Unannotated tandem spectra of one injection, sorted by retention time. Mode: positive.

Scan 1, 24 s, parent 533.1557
peakList <- data.frame(mzs = c(362.099, 272.066, 353.093, 191.040, 200.045, 281.072, 263.062, 363.097, 279.042, 261.024, 344.089, 182.033, 321.046, 332.087, 195.089),
  intensities = c(100, 41, 39, 21, 20, 20, 17, 10, 9, 8, 7, 7, 7, 6, 5))

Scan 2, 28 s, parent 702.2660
peakList <- data.frame(mzs = c(365.107, 163.061, 362.091, 644.010, 325.112, 145.052, 343.129),
  intensities = c(100, 31, 11, 8, 8, 7, 5))

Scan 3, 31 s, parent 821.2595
peakList <- data.frame(mzs = c(200.238, 365.105, 201.240, 203.054, 643.998, 439.026),
  intensities = c(100, 19, 13, 10, 7, 4))

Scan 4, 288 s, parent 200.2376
peakList <- data.frame(mzs = c(200.237, 176.982, 174.975),
  intensities = c(100, 12, 5))

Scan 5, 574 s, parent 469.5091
peakList <- data.frame(mzs = c(466.536, 467.539, 242.284, 214.254, 240.268, 469.513, 268.300, 228.234, 272.298, 256.264),
  intensities = c(100, 70, 26, 20, 19, 15, 11, 9, 6, 5))

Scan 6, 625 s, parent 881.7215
peakList <- data.frame(mzs = c(881.719, 601.477, 583.471, 321.241, 602.480, 584.474),
  intensities = c(100, 13, 10, 8, 4, 4))

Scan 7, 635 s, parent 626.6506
peakList <- data.frame(mzs = c(623.032, 624.034, 541.013, 200.238, 559.025, 190.903, 625.035, 542.010, 478.989, 622.034, 477.992, 540.007, 477.006, 479.987),
  intensities = c(100, 62, 18, 10, 9, 8, 8, 8, 6, 6, 6, 6, 4, 4))

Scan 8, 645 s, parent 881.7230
peakList <- data.frame(mzs = c(881.720, 583.469, 601.481, 200.236, 602.479, 321.243, 133.086, 307.266, 584.466, 190.903, 284.818),
  intensities = c(100, 9, 8, 6, 6, 5, 5, 5, 4, 4, 4))

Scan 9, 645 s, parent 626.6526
peakList <- data.frame(mzs = c(623.031, 624.034, 541.009, 625.039, 542.013, 200.239, 559.019, 415.969, 190.902, 540.003, 393.966, 456.996, 622.031, 228.267),
  intensities = c(100, 80, 14, 11, 9, 9, 6, 6, 6, 5, 5, 5, 4, 4))

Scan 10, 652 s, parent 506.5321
peakList <- data.frame(mzs = c(506.529, 339.161, 282.277, 504.518, 200.235, 257.263),
  intensities = c(100, 12, 8, 4, 3, 3))

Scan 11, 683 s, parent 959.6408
peakList <- data.frame(mzs = c(959.641, 533.330, 707.451, 157.121, 649.410),
  intensities = c(100, 6, 5, 5, 4))

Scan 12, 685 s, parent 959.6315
peakList <- data.frame(mzs = c(959.639, 957.664, 307.264, 417.244, 591.383, 475.289, 956.641, 190.909),
  intensities = c(100, 9, 6, 5, 4, 4, 4, 3))

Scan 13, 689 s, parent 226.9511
peakList <- data.frame(mzs = c(212.236, 148.960, 116.972, 198.218),
  intensities = c(100, 28, 26, 23))

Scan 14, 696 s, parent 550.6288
peakList <- data.frame(mzs = c(550.631, 200.239, 298.348),
  intensities = c(100, 4, 2))

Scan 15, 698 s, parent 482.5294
peakList <- data.frame(mzs = c(480.549, 240.269, 241.273, 200.239, 230.246, 242.283, 258.277, 212.238, 311.134),
  intensities = c(100, 51, 17, 16, 8, 6, 6, 5, 5))

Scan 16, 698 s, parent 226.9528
peakList <- data.frame(mzs = c(212.239, 148.963, 116.975, 114.958, 85.101, 71.087, 148.086),
  intensities = c(100, 35, 19, 19, 15, 14, 14))

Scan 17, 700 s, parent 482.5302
peakList <- data.frame(mzs = c(480.551, 240.270, 241.273, 200.237, 212.238, 258.282, 230.249, 268.302),
  intensities = c(100, 57, 13, 10, 9, 7, 6, 5))

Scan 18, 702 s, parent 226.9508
peakList <- data.frame(mzs = c(212.237, 148.963, 116.970, 118.968, 212.211, 126.967),
  intensities = c(100, 27, 26, 25, 20, 14))

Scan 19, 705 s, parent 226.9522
peakList <- data.frame(mzs = c(212.238, 148.963, 116.972, 58.068, 132.968),
  intensities = c(100, 47, 36, 27, 18))

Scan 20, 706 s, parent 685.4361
peakList <- data.frame(mzs = c(685.436),
  intensities = c(100))

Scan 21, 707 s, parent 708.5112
peakList <- data.frame(mzs = c(551.330, 663.454, 607.393, 200.238, 495.268, 664.455, 608.397, 552.330, 496.272, 201.242, 708.509, 665.458, 609.400, 439.208, 553.338, 686.116, 663.353, 497.272),
  intensities = c(100, 94, 88, 69, 65, 40, 39, 30, 22, 11, 10, 9, 9, 7, 6, 5, 4, 4))

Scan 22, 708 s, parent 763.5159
peakList <- data.frame(mzs = c(101.072, 258.280, 259.287, 102.072, 761.577, 760.203),
  intensities = c(100, 56, 13, 8, 6, 6))

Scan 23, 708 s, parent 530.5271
peakList <- data.frame(mzs = c(528.553, 530.526, 200.236, 528.499),
  intensities = c(100, 34, 15, 7))

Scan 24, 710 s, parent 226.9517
peakList <- data.frame(mzs = c(212.238, 148.963, 116.970),
  intensities = c(100, 46, 29))

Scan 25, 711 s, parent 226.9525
peakList <- data.frame(mzs = c(212.237, 58.070, 148.965, 198.223, 116.973, 148.086),
  intensities = c(100, 20, 18, 15, 14, 13))

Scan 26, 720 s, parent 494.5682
peakList <- data.frame(mzs = c(494.567, 492.550, 268.298, 200.241, 132.986, 381.803),
  intensities = c(100, 22, 16, 12, 5, 5))

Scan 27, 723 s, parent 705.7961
peakList <- data.frame(mzs = c(705.798, 690.458, 663.459, 200.237, 481.305, 475.281, 311.130),
  intensities = c(100, 8, 6, 6, 4, 4, 4))

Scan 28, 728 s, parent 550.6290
peakList <- data.frame(mzs = c(550.629, 298.349),
  intensities = c(100, 2))

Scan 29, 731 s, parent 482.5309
peakList <- data.frame(mzs = c(480.548, 240.269, 241.272, 212.237, 258.283, 230.247, 200.239),
  intensities = c(100, 72, 10, 8, 6, 6, 6))

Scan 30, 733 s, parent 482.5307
peakList <- data.frame(mzs = c(480.552, 240.269, 241.273, 212.239, 258.283, 230.248, 242.282),
  intensities = c(100, 63, 14, 7, 7, 5, 5))

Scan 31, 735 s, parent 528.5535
peakList <- data.frame(mzs = c(528.550, 200.236, 158.963, 360.362),
  intensities = c(100, 11, 6, 5))

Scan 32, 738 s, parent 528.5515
peakList <- data.frame(mzs = c(528.549, 200.236, 214.255, 90.978),
  intensities = c(100, 12, 5, 5))

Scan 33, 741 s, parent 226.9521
peakList <- data.frame(mzs = c(212.239, 148.963, 116.972, 132.966),
  intensities = c(100, 29, 26, 14))

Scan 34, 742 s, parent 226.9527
peakList <- data.frame(mzs = c(212.238, 148.963, 116.971, 114.956),
  intensities = c(100, 30, 17, 17))

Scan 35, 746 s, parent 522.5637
peakList <- data.frame(mzs = c(522.562, 270.279, 520.544, 200.236, 256.267),
  intensities = c(100, 10, 8, 7, 5))

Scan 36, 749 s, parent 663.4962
peakList <- data.frame(mzs = c(142.938, 663.500, 200.239, 160.948),
  intensities = c(100, 21, 13, 6))

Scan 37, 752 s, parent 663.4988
peakList <- data.frame(mzs = c(142.939, 663.491, 200.239, 341.135, 160.949, 144.933),
  intensities = c(100, 17, 12, 6, 4, 4))

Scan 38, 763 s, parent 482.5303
peakList <- data.frame(mzs = c(480.551, 240.269, 241.274, 212.238, 258.277, 268.300, 200.236),
  intensities = c(100, 77, 12, 10, 7, 6, 4))

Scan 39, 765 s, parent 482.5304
peakList <- data.frame(mzs = c(480.551, 240.269, 241.272, 212.238, 258.278, 58.068, 482.535, 268.300),
  intensities = c(100, 78, 18, 13, 6, 6, 5, 5))

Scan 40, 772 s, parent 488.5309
peakList <- data.frame(mzs = c(230.247, 258.278, 259.282, 200.235, 231.253, 115.963),
  intensities = c(100, 82, 17, 8, 6, 4))

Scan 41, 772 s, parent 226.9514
peakList <- data.frame(mzs = c(212.237, 148.962, 118.967, 150.958),
  intensities = c(100, 39, 18, 17))

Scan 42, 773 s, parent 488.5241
peakList <- data.frame(mzs = c(258.280, 230.249, 259.284, 200.239, 231.249, 230.211),
  intensities = c(100, 92, 17, 15, 8, 8))

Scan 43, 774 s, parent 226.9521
peakList <- data.frame(mzs = c(212.241, 148.961, 90.977, 116.974, 114.957),
  intensities = c(100, 33, 27, 25, 19))

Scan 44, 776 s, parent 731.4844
peakList <- data.frame(mzs = c(142.938, 663.498, 164.921, 664.500, 665.502),
  intensities = c(100, 51, 24, 21, 7))

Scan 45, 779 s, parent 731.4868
peakList <- data.frame(mzs = c(142.939, 663.494, 664.503, 164.922, 665.498, 160.948),
  intensities = c(100, 44, 24, 19, 7, 6))

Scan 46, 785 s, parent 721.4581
peakList <- data.frame(mzs = c(142.939, 164.920, 663.494, 230.247, 664.494, 166.917, 341.135, 160.947, 719.465, 144.932),
  intensities = c(100, 99, 38, 13, 11, 8, 5, 5, 4, 4))

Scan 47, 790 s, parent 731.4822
peakList <- data.frame(mzs = c(142.940, 226.952, 663.499, 164.920, 664.501, 320.866, 252.877, 158.966, 144.935, 388.855, 665.501, 200.952, 362.926, 456.837, 352.895, 341.140, 184.892),
  intensities = c(100, 49, 40, 17, 15, 13, 13, 12, 8, 7, 7, 6, 6, 6, 5, 5, 4))

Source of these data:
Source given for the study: food metagenome
Instrument: maXis
Sample: method: C18 RP-UHPLC, positive mode, maXis Impact; extract: ethanol; material: Milk_cows_fluid_whole
Study: GFOP - Food - Plate8 normalLQ
